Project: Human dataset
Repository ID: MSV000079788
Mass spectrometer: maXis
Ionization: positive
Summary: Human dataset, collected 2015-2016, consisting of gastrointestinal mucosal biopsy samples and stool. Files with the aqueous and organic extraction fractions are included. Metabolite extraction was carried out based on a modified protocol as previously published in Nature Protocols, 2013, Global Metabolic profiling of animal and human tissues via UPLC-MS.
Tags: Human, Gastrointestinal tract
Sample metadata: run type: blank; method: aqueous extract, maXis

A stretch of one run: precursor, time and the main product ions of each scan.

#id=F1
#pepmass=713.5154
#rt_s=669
MZ            Abundance [%]
---------------------------
713.516       100
711.525       12
199.213       10
221.146       8
711.446       7
141.166       7
133.091       7
173.101       6
102.068       5
147.105       5
229.226       5
201.191       5
688.810       5
689.147       5
144.080       4
199.097       4
322.760       4
265.176       4
192.123       4
431.277       4
693.506       4
668.791       4
475.296       3
345.210       3
370.931       3
688.645       3
258.263       3
400.784       3
565.398       3
711.011       3
710.851       3
190.071       3

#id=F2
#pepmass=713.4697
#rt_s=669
MZ            Abundance [%]
---------------------------
713.473       100
445.258       7
158.963       7
221.157       6
133.081       6
243.225       6
711.405       6
141.157       6
433.258       5
177.108       5
563.367       5
657.416       5
688.106       5
711.478       5
711.783       5
117.085       5
561.863       5
173.104       5
711.132       5
453.337       5
287.249       5
124.082       4
247.026       4
351.316       4
286.197       4
212.124       4
317.730       4
584.279       4
690.052       4
171.169       4
582.364       4
166.090       4
232.106       4
194.080       4
199.088       4
477.279       4

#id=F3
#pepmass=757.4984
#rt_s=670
MZ            Abundance [%]
---------------------------
757.498       100
755.817       15
755.463       14
141.157       11
199.083       9
755.503       9
133.082       8
175.126       8
228.162       7
389.245       6
737.469       6
609.718       6
754.476       6
177.106       6
337.812       6
737.852       6
461.253       5
691.461       5
331.204       5
272.842       5
162.111       5
317.186       5
355.179       5
670.070       5
732.147       5
164.088       5
171.097       5
511.445       5
742.434       5
755.886       5
742.899       5
103.072       5
377.254       5
445.266       5
703.431       5

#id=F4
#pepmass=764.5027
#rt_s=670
MZ            Abundance [%]
---------------------------
764.503       100
117.092       12
147.099       10
141.162       9
215.194       9
250.170       9
761.544       8
286.204       8
762.518       8
722.136       7
431.244       7
227.802       6
659.089       6
175.128       6
496.329       6
132.114       6
557.401       6
741.696       6
571.350       6
735.856       6
175.093       6
200.240       6
716.147       6
219.085       6
448.668       6
293.208       6
447.248       6
257.178       5
509.326       5
194.114       5
199.114       5
301.257       5
199.089       5
231.029       5
271.848       5
245.208       5

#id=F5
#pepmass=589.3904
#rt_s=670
MZ            Abundance [%]
---------------------------
589.394       100
586.058       15
133.083       15
215.194       13
247.037       12
411.298       10
177.105       10
587.424       10
257.236       9
477.009       8
147.050       8
437.464       8
153.051       8
250.157       8
550.141       8
587.309       8
227.209       8
587.049       8
112.065       7
218.094       7
275.109       7
345.276       7
395.239       7
466.805       7
227.113       7
387.230       7
540.010       7
552.367       7
440.400       7
453.337       7
204.004       7
586.381       7
138.028       7
146.919       7
302.947       7
437.260       7

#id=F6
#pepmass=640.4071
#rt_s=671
MZ            Abundance [%]
---------------------------
640.409       100
283.246       16
141.158       14
157.112       13
161.109       11
233.160       10
439.259       10
177.103       10
315.268       10
404.198       9
518.299       9
209.023       9
247.037       9
241.126       9
621.385       9
144.073       9
285.183       9
221.138       8
269.089       8
638.732       8
419.209       8
458.285       8

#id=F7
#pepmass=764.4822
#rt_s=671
MZ            Abundance [%]
---------------------------
764.484       100
213.101       9
453.321       8
177.102       7
199.191       6
692.942       6
697.533       6
761.530       6
243.217       6
250.180       6
605.348       6
133.079       5
217.122       5
679.410       5
544.269       5
165.091       5
569.410       5
445.245       5
615.439       5
243.174       5
339.872       5
157.159       5
230.116       5
722.931       5
285.210       5
397.097       5
141.155       5
267.149       5
150.084       4
302.697       4
474.764       4
496.937       4
673.748       4
102.059       4
144.072       4
272.183       4

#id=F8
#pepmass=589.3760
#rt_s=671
MZ            Abundance [%]
---------------------------
589.375       100
131.099       10
168.096       7
199.188       7
197.069       7
403.217       7
309.695       6
451.897       6
566.860       6
585.693       6
155.034       6
545.815       6
586.694       6
316.204       6
145.110       6
182.953       6
183.071       6
263.162       6
207.111       6
226.090       6
467.250       6
102.066       6
243.140       6
265.158       6
412.327       6
466.198       6
546.995       6
498.214       6

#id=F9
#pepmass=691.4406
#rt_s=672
MZ            Abundance [%]
---------------------------
691.443       100
688.419       21
133.078       20
166.087       13
643.731       12
305.095       11
177.098       10
249.030       9
644.051       9
227.114       8
243.221       8
632.410       8
688.752       8
688.082       7
689.467       7
389.191       7
331.154       7
251.139       6
141.153       6
307.067       6
496.317       6
174.047       6
205.131       6
185.132       6
245.134       6
360.177       6
687.751       6
103.070       6
194.112       6
271.698       6
276.148       6
242.175       5
266.919       5
409.241       5
649.074       5
146.086       5

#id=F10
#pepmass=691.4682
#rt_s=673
MZ            Abundance [%]
---------------------------
691.469       100
133.083       16
688.440       11
689.116       11
689.445       10
141.161       8
688.110       8
158.963       7
208.116       6
423.171       6
205.139       6
667.783       6
144.076       6
688.768       6
210.109       5
262.125       5
315.230       5
643.763       5
533.345       5
172.110       5
282.191       5
352.265       5
174.082       5
243.169       5
649.416       5
399.966       5
656.927       5
663.127       5
115.073       5
207.143       5
273.234       5
159.043       5

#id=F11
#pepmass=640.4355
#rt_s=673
MZ            Abundance [%]
---------------------------
640.431       100
141.165       19
177.110       10
133.083       10
437.279       9
189.005       9
283.255       8
395.309       8
596.399       7
621.411       7
147.095       7
221.132       7
447.269       7
175.132       7
516.370       6
563.370       6
375.223       6
221.165       6
207.784       6
389.197       6
168.061       6
206.125       6
140.093       6
215.197       6
251.146       6
495.334       6
638.758       6
159.050       5
390.168       5

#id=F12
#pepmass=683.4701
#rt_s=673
MZ            Abundance [%]
---------------------------
683.469       100
177.110       13
387.230       12
300.180       12
203.126       11
431.263       11
235.175       10
313.194       10
322.108       10
329.185       10
257.243       9
301.272       9
144.071       9
286.713       9
483.358       9
600.608       9
619.418       9
151.083       9
526.296       9
593.400       8
195.799       8
199.200       8
202.116       8
124.081       8
206.060       8
224.125       8
264.189       8
151.049       8
154.056       8
534.844       8
545.344       8
181.062       8
567.801       8
653.330       8
659.431       8
207.014       8
